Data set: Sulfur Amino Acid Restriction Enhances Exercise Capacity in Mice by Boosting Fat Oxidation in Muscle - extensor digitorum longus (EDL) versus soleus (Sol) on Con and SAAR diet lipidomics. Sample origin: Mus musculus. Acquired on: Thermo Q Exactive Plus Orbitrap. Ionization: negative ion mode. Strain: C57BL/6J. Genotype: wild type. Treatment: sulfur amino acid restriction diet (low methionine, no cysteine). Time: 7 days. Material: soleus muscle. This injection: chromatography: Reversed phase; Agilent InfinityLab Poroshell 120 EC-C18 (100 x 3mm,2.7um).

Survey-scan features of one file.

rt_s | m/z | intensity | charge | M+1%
885 | 854.592 | 1.7e5 | 1 | 77
887 | 273.135 | 2.7e5 | - | -
887 | 649.614 | 2.2e5 | 1 | 44
887 | 777.553 | 1.5e5 | - | -
887 | 904.284 | 1.4e5 | - | -
888 | 778.596 | 7.9e5 | 1 | 54
888 | 369.301 | 6.1e5 | 1 | 18
888 | 621.474 | 5.3e5 | 1 | 49
888 | 926.608 | 4.6e5 | 1 | 49
888 | 950.608 | 3.9e5 | 1 | 54
888 | 381.228 | 3.2e5 | 1 | 27
888 | 725.640 | 1.9e5 | - | -
888 | 441.250 | 1.6e5 | - | -
888 | 729.358 | 1.4e5 | - | -
888 | 822.562 | 1.4e5 | - | -
888 | 847.578 | 1.3e5 | - | -
890 | 716.613 | 8.2e5 | - | -
890 | 720.355 | 7.7e5 | 1 | 28
890 | 699.619 | 4.0e5 | 1 | 55
890 | 840.554 | 3.4e5 | 1 | 57
890 | 872.580 | 3.0e5 | 1 | 42
890 | 770.569 | 3.0e5 | 1 | 63
890 | 976.618 | 2.8e5 | 1 | 46
890 | 707.656 | 2.7e5 | 1 | 47
890 | 718.612 | 2.5e5 | - | -
890 | 867.660 | 1.6e5 | - | -
890 | 535.355 | 1.4e5 | - | -
890 | 509.494 | 1.3e5 | - | -
890 | 705.641 | 1.3e5 | - | -
891 | 802.595 | 5.1e5 | 1 | 54
891 | 551.341 | 2.6e5 | 1 | 42
891 | 691.661 | 2.1e5 | - | -
891 | 858.564 | 2.1e5 | - | -
891 | 692.664 | 1.6e5 | - | -
892 | 647.489 | 3.2e5 | - | -
892 | 890.639 | 3.0e5 | 1 | 41
892 | 597.474 | 2.5e5 | - | -
892 | 553.875 | 1.5e5 | - | -
892 | 563.431 | 1.4e5 | - | -
892 | 773.670 | 1.4e5 | - | -
894 | 804.611 | 1.0e6 | 1 | 53
894 | 799.690 | 2.9e5 | 1 | 47
894 | 562.520 | 1.7e5 | - | -
894 | 704.022 | 1.6e5 | - | -
894 | 690.648 | 1.5e5 | - | -
894 | 627.304 | 1.5e5 | - | -
894 | 788.414 | 1.4e5 | - | -
894 | 600.493 | 1.2e5 | - | -
895 | 625.517 | 8.5e5 | 1 | 38
895 | 775.617 | 4.3e5 | 1 | 60
895 | 966.420 | 2.3e5 | 1 | 85
896 | 890.592 | 8.5e5 | 1 | 47
896 | 904.605 | 4.6e5 | 1 | 54
896 | 503.265 | 4.5e5 | 1 | 35
896 | 598.497 | 3.8e5 | - | -
896 | 845.461 | 3.5e5 | 1 | 42
896 | 449.254 | 3.1e5 | - | -
896 | 525.415 | 3.1e5 | - | -
896 | 968.419 | 2.9e5 | 1 | 40
896 | 892.650 | 2.8e5 | - | -
896 | 700.355 | 2.4e5 | - | -
896 | 847.602 | 2.2e5 | - | -
896 | 601.516 | 2.2e5 | - | -
896 | 930.536 | 1.8e5 | 1 | 69
896 | 531.441 | 1.7e5 | - | -
896 | 684.597 | 1.4e5 | - | -
896 | 353.200 | 1.3e5 | - | -
896 | 493.463 | 1.3e5 | - | -
896 | 598.476 | 1.2e5 | - | -
898 | 767.227 | 2.4e5 | - | -
898 | 965.420 | 2.0e5 | - | -
898 | 798.544 | 1.7e5 | - | -
899 | 598.541 | 6.4e5 | 1 | 31
899 | 561.452 | 5.6e5 | - | -
899 | 327.233 | 5.2e5 | 1 | 25
899 | 975.715 | 4.7e5 | 1 | 71
899 | 728.355 | 3.5e5 | 1 | 36
899 | 924.549 | 2.9e5 | - | -
899 | 673.336 | 2.0e5 | - | -
899 | 677.985 | 1.6e5 | - | -
899 | 620.607 | 1.5e5 | - | -
899 | 505.405 | 1.4e5 | - | -
901 | 674.511 | 6.7e5 | 1 | 53
901 | 713.290 | 2.9e5 | - | -
901 | 463.452 | 2.5e5 | 1 | 22
901 | 798.604 | 2.3e5 | - | -
901 | 829.536 | 2.2e5 | 1 | 58
901 | 866.466 | 2.2e5 | - | -
901 | 689.646 | 2.1e5 | - | -
901 | 515.389 | 2.0e5 | - | -
901 | 732.332 | 1.9e5 | - | -
901 | 964.506 | 1.7e5 | - | -
901 | 686.271 | 1.7e5 | - | -
901 | 789.572 | 1.6e5 | - | -
901 | 556.539 | 1.5e5 | - | -
901 | 473.400 | 1.3e5 | - | -
902 | 710.315 | 8.7e5 | 1 | 39
902 | 642.569 | 5.1e5 | 1 | 29
902 | 736.532 | 4.7e5 | 1 | 44
902 | 833.611 | 4.3e5 | 1 | 60
902 | 645.542 | 2.2e5 | - | -
902 | 857.592 | 2.0e5 | - | -
902 | 758.962 | 1.9e5 | - | -
902 | 751.692 | 1.8e5 | - | -
902 | 495.442 | 1.4e5 | - | -
902 | 651.629 | 1.4e5 | - | -
902 | 815.602 | 1.4e5 | - | -
903 | 771.662 | 8.5e5 | - | -
903 | 806.591 | 5.7e5 | 1 | 46
903 | 535.522 | 4.5e5 | - | -
903 | 603.572 | 3.9e5 | 1 | 41
903 | 742.667 | 2.1e5 | - | -
903 | 700.619 | 1.9e5 | - | -
903 | 824.542 | 1.7e5 | - | -
903 | 712.530 | 1.4e5 | 1 | 73
905 | 571.497 | 1.1e6 | 1 | 38
905 | 830.633 | 8.9e5 | 1 | 52
905 | 671.490 | 7.6e5 | 1 | 41
905 | 762.634 | 7.4e5 | - | -
905 | 695.505 | 6.1e5 | 1 | 53
905 | 613.516 | 5.6e5 | 1 | 32
905 | 848.542 | 4.8e5 | 1 | 54
905 | 586.497 | 3.9e5 | 1 | 37
905 | 770.616 | 2.6e5 | 1 | 47
905 | 721.505 | 2.6e5 | 1 | 71
905 | 862.593 | 2.2e5 | - | -
905 | 581.527 | 2.1e5 | - | -
905 | 951.714 | 1.8e5 | 1 | 65
905 | 618.523 | 1.2e5 | - | -
906 | 835.299 | 3.9e5 | 1 | 39
906 | 649.515 | 3.4e5 | - | -
906 | 774.637 | 3.3e5 | - | -
906 | 730.539 | 3.1e5 | 1 | 58
906 | 550.521 | 2.1e5 | - | -
906 | 818.306 | 2.0e5 | - | -
906 | 460.330 | 1.9e5 | - | -
906 | 697.588 | 1.8e5 | - | -
906 | 696.635 | 1.7e5 | - | -
906 | 683.331 | 1.5e5 | - | -
906 | 686.569 | 1.3e5 | - | -
908 | 703.661 | 8.2e5 | 1 | 48
908 | 808.278 | 4.2e5 | 1 | 33
908 | 902.610 | 2.8e5 | 1 | 53
908 | 761.702 | 2.6e5 | - | -
908 | 507.478 | 2.1e5 | - | -
908 | 786.546 | 1.9e5 | - | -
908 | 952.628 | 1.9e5 | 1 | 42
908 | 880.603 | 1.4e5 | - | -
909 | 673.505 | 1.1e6 | - | -
909 | 782.531 | 4.4e5 | 1 | 57
909 | 870.579 | 4.3e5 | 1 | 48
909 | 796.561 | 2.8e5 | 1 | 42
909 | 777.697 | 2.1e5 | 1 | 40
909 | 988.626 | 1.9e5 | 1 | 76
909 | 818.595 | 1.3e5 | - | -
909 | 882.579 | 1.3e5 | 1 | 63
910 | 762.544 | 1.2e6 | 1 | 52
910 | 882.622 | 8.8e5 | 1 | 48
910 | 976.625 | 5.8e5 | 1 | 62
910 | 493.266 | 5.7e5 | 1 | 28
910 | 828.613 | 3.6e5 | 1 | 54
910 | 852.612 | 3.4e5 | 1 | 60
910 | 677.334 | 2.4e5 | - | -
910 | 683.593 | 2.3e5 | - | -
910 | 631.605 | 2.3e5 | 1 | 49
910 | 649.649 | 2.1e5 | - | -
910 | 645.346 | 1.8e5 | - | -
912 | 599.318 | 9.5e5 | 1 | 47
912 | 493.250 | 5.2e5 | 1 | 38
912 | 626.338 | 5.0e5 | 1 | 53
912 | 509.457 | 3.1e5 | - | -
912 | 467.410 | 2.3e5 | - | -
912 | 897.596 | 1.7e5 | 1 | 90
912 | 617.457 | 1.5e5 | - | -
913 | 562.906 | 2.9e5 | - | -
913 | 627.132 | 2.8e5 | - | -
913 | 845.836 | 2.7e5 | - | -
913 | 780.514 | 2.4e5 | 1 | 67
913 | 247.170 | 1.5e5 | - | -
913 | 523.510 | 1.4e5 | - | -
913 | 693.555 | 1.3e5 | - | -
914 | 699.619 | 6.1e5 | 1 | 47
914 | 683.195 | 5.8e5 | 1 | 46
914 | 849.596 | 5.8e5 | 1 | 54
914 | 819.659 | 4.6e5 | - | -
914 | 832.608 | 4.6e5 | - | -
914 | 555.536 | 4.3e5 | - | -
914 | 772.583 | 3.4e5 | 1 | 47
914 | 291.160 | 2.0e5 | - | -
914 | 850.557 | 1.9e5 | - | -
914 | 629.130 | 1.8e5 | - | -
914 | 339.327 | 1.7e5 | - | -
914 | 549.525 | 1.5e5 | - | -
914 | 669.598 | 1.5e5 | - | -
914 | 659.549 | 1.3e5 | - | -
916 | 808.545 | 4.4e5 | 1 | 47
916 | 854.627 | 3.4e5 | 1 | 41
916 | 677.645 | 3.1e5 | 1 | 51
916 | 605.588 | 2.7e5 | 1 | 40
916 | 951.676 | 2.7e5 | 1 | 60
916 | 751.577 | 2.2e5 | - | -
916 | 795.632 | 2.1e5 | 1 | 67
916 | 918.622 | 1.9e5 | - | -
916 | 856.653 | 1.8e5 | - | -
916 | 754.568 | 1.7e5 | - | -
916 | 803.614 | 1.7e5 | - | -
916 | 842.570 | 1.6e5 | - | -
917 | 813.596 | 5.9e5 | - | -
917 | 814.640 | 5.0e5 | 1 | 58
917 | 863.687 | 2.8e5 | 1 | 52
917 | 717.676 | 1.5e5 | - | -
919 | 772.666 | 4.7e5 | - | -
919 | 886.557 | 4.5e5 | 1 | 46
919 | 797.603 | 3.1e5 | - | -
919 | 817.615 | 2.5e5 | - | -
919 | 791.602 | 1.9e5 | - | -
919 | 833.760 | 1.4e5 | - | -
919 | 787.620 | 1.4e5 | - | -
919 | 510.461 | 1.3e5 | - | -
919 | 615.417 | 1.3e5 | - | -
919 | 541.520 | 1.2e5 | - | -
920 | 756.556 | 8.4e5 | 1 | 34
920 | 437.436 | 6.4e5 | 1 | 38
920 | 745.610 | 5.9e5 | - | -
920 | 695.632 | 4.3e5 | - | -
920 | 787.657 | 4.1e5 | 1 | 54
920 | 733.708 | 4.1e5 | 1 | 53
920 | 746.640 | 3.7e5 | - | -
920 | 625.461 | 3.6e5 | 1 | 34
920 | 729.616 | 3.3e5 | - | -
920 | 619.603 | 3.2e5 | 1 | 44
920 | 605.457 | 2.2e5 | 1 | 59
920 | 978.637 | 1.5e5 | - | -
920 | 809.612 | 1.4e5 | - | -
920 | 553.875 | 1.4e5 | - | -
920 | 721.644 | 1.2e5 | - | -
921 | 773.858 | 7.0e5 | 1 | 49
921 | 622.477 | 5.8e5 | - | -
921 | 837.541 | 5.7e5 | 1 | 56
921 | 220.147 | 4.1e5 | - | -
921 | 757.612 | 3.6e5 | 1 | 56
921 | 814.601 | 3.2e5 | - | -
921 | 693.512 | 3.0e5 | 1 | 40
921 | 944.639 | 2.2e5 | - | -
921 | 874.471 | 2.1e5 | 1 | 60
921 | 855.551 | 1.6e5 | - | -
921 | 652.479 | 1.5e5 | - | -
923 | 977.730 | 1.1e6 | 1 | 63
923 | 882.668 | 4.3e5 | 1 | 45
923 | 831.556 | 2.3e5 | - | -
923 | 634.543 | 1.9e5 | - | -
923 | 723.543 | 1.4e5 | - | -
924 | 679.636 | 9.0e5 | 1 | 35
924 | 889.701 | 7.4e5 | 1 | 55
924 | 874.558 | 7.2e5 | 1 | 47
924 | 647.635 | 4.5e5 | 1 | 61
924 | 845.598 | 3.2e5 | - | -
924 | 815.560 | 2.7e5 | - | -
924 | 885.643 | 1.9e5 | - | -
924 | 608.453 | 1.8e5 | - | -
924 | 682.607 | 1.6e5 | - | -
924 | 961.733 | 1.5e5 | - | -
924 | 998.768 | 1.3e5 | - | -
926 | 791.712 | 2.3e5 | - | -
926 | 582.547 | 1.8e5 | - | -
926 | 580.396 | 1.5e5 | - | -
926 | 914.542 | 1.5e5 | - | -
926 | 667.597 | 1.5e5 | - | -
926 | 629.572 | 1.3e5 | - | -
927 | 839.619 | 1.0e6 | 1 | 64
927 | 677.435 | 9.3e5 | 1 | 49
927 | 832.548 | 5.7e5 | 1 | 46
927 | 223.028 | 1.6e5 | - | -
927 | 282.280 | 1.6e5 | - | -
927 | 832.503 | 1.5e5 | - | -
927 | 884.637 | 1.3e5 | - | -
927 | 393.374 | 1.3e5 | - | -
928 | 747.520 | 6.0e5 | 1 | 57
928 | 729.559 | 4.0e5 | 1 | 28
928 | 609.558 | 3.6e5 | - | -
928 | 654.569 | 2.3e5 | - | -
928 | 876.713 | 2.2e5 | - | -
930 | 610.542 | 1.2e6 | 1 | 40
930 | 826.557 | 5.8e5 | 1 | 45
930 | 625.052 | 5.0e5 | 1 | 41
930 | 624.051 | 4.0e5 | - | -
930 | 763.717 | 3.0e5 | 1 | 65
930 | 848.810 | 2.9e5 | 1 | 65
930 | 954.642 | 2.9e5 | 1 | 59
930 | 986.769 | 1.9e5 | - | -
930 | 668.548 | 1.7e5 | - | -
930 | 650.553 | 1.6e5 | - | -
930 | 890.728 | 1.4e5 | - | -
930 | 904.743 | 1.4e5 | - | -
931 | 714.545 | 1.2e6 | 1 | 43
931 | 529.426 | 8.3e5 | 1 | 40
931 | 820.777 | 3.7e5 | 1 | 38
931 | 653.527 | 3.4e5 | - | -
931 | 848.594 | 2.3e5 | - | -
931 | 647.575 | 1.6e5 | - | -
931 | 293.212 | 1.3e5 | - | -
933 | 932.317 | 8.9e5 | 1 | 45
933 | 749.560 | 7.3e5 | - | -
933 | 804.615 | 3.9e5 | 1 | 65
933 | 799.566 | 2.1e5 | - | -
933 | 686.570 | 2.0e5 | - | -
933 | 637.504 | 1.9e5 | - | -
934 | 517.405 | 8.1e5 | 1 | 41
934 | 627.304 | 5.5e5 | 1 | 47
934 | 567.282 | 4.8e5 | 1 | 50
934 | 876.574 | 4.6e5 | 1 | 60
934 | 599.489 | 3.9e5 | - | -
934 | 731.693 | 2.2e5 | - | -
934 | 946.654 | 1.7e5 | 1 | 58
934 | 521.494 | 1.6e5 | - | -
934 | 777.238 | 1.3e5 | - | -
935 | 806.628 | 9.8e5 | 1 | 51
935 | 699.521 | 8.7e5 | - | -
935 | 719.530 | 5.0e5 | - | -
935 | 709.566 | 2.0e5 | - | -
935 | 940.565 | 1.7e5 | - | -
935 | 827.726 | 1.7e5 | - | -
937 | 773.535 | 5.0e5 | - | -
937 | 718.535 | 1.4e5 | - | -
938 | 722.504 | 8.4e5 | - | -
938 | 481.426 | 6.1e5 | 1 | 29
938 | 748.387 | 4.9e5 | - | -
938 | 263.950 | 4.8e5 | - | -
939 | 869.646 | 1.0e6 | 1 | 44
939 | 672.488 | 9.3e5 | 1 | 45
939 | 695.484 | 8.1e5 | 1 | 51
939 | 979.701 | 7.1e5 | 1 | 58
939 | 257.819 | 5.1e5 | - | -
939 | 404.105 | 5.0e5 | - | -
939 | 699.476 | 4.5e5 | - | -
939 | 463.284 | 4.2e5 | - | -
939 | 255.822 | 4.2e5 | - | -
939 | 309.102 | 4.1e5 | - | -
939 | 834.526 | 3.9e5 | 1 | 62
939 | 379.083 | 3.6e5 | - | -
939 | 877.704 | 3.4e5 | - | -
939 | 923.656 | 3.4e5 | - | -
939 | 808.280 | 3.1e5 | - | -
939 | 997.763 | 3.1e5 | - | -
939 | 872.547 | 2.9e5 | 1 | 67
939 | 833.633 | 2.6e5 | - | -
939 | 995.789 | 2.3e5 | - | -
939 | 836.595 | 2.0e5 | - | -
939 | 698.550 | 2.0e5 | - | -
939 | 875.613 | 1.9e5 | - | -
939 | 980.749 | 1.9e5 | - | -
939 | 868.561 | 1.8e5 | - | -
939 | 721.509 | 1.7e5 | - | -
939 | 359.171 | 1.7e5 | - | -
941 | 691.556 | 1.1e6 | 1 | 53
941 | 645.469 | 1.1e6 | 1 | 47
941 | 411.158 | 9.3e5 | - | -
941 | 900.574 | 9.0e5 | 1 | 56
941 | 836.638 | 7.7e5 | 1 | 63
941 | 764.562 | 7.3e5 | 1 | 38
941 | 337.236 | 5.7e5 | - | -
941 | 675.561 | 5.6e5 | 1 | 60
941 | 309.174 | 5.6e5 | - | -
941 | 746.517 | 5.3e5 | - | -
941 | 236.106 | 4.7e5 | - | -
941 | 365.268 | 4.5e5 | - | -
941 | 571.498 | 4.5e5 | 1 | 35
941 | 864.577 | 4.4e5 | 1 | 78
941 | 982.721 | 4.4e5 | 1 | 71
941 | 285.207 | 4.2e5 | - | -
941 | 333.156 | 4.2e5 | - | -
941 | 353.201 | 4.1e5 | - | -
941 | 245.103 | 4.1e5 | - | -
941 | 852.575 | 3.8e5 | - | -
941 | 491.484 | 3.6e5 | - | -
941 | 733.565 | 3.6e5 | 1 | 65
941 | 732.558 | 3.5e5 | - | -
941 | 671.491 | 3.5e5 | - | -
941 | 473.283 | 3.5e5 | - | -
941 | 229.108 | 3.4e5 | - | -
941 | 599.521 | 3.4e5 | - | -
941 | 740.561 | 3.3e5 | - | -
941 | 956.707 | 3.2e5 | 1 | 92
941 | 749.704 | 3.2e5 | - | -
941 | 413.155 | 3.2e5 | - | -
941 | 231.087 | 3.0e5 | - | -
941 | 294.179 | 2.9e5 | - | -
941 | 861.682 | 2.9e5 | - | -
941 | 691.662 | 2.9e5 | 1 | 50
941 | 899.658 | 2.8e5 | - | -
941 | 202.903 | 2.8e5 | - | -
941 | 870.564 | 2.8e5 | - | -
941 | 397.226 | 2.7e5 | - | -
941 | 728.642 | 2.6e5 | - | -
941 | 279.164 | 2.6e5 | - | -
941 | 644.473 | 2.5e5 | - | -
941 | 490.302 | 2.4e5 | - | -
941 | 243.087 | 2.4e5 | - | -
941 | 963.704 | 2.3e5 | - | -
941 | 241.108 | 2.3e5 | - | -
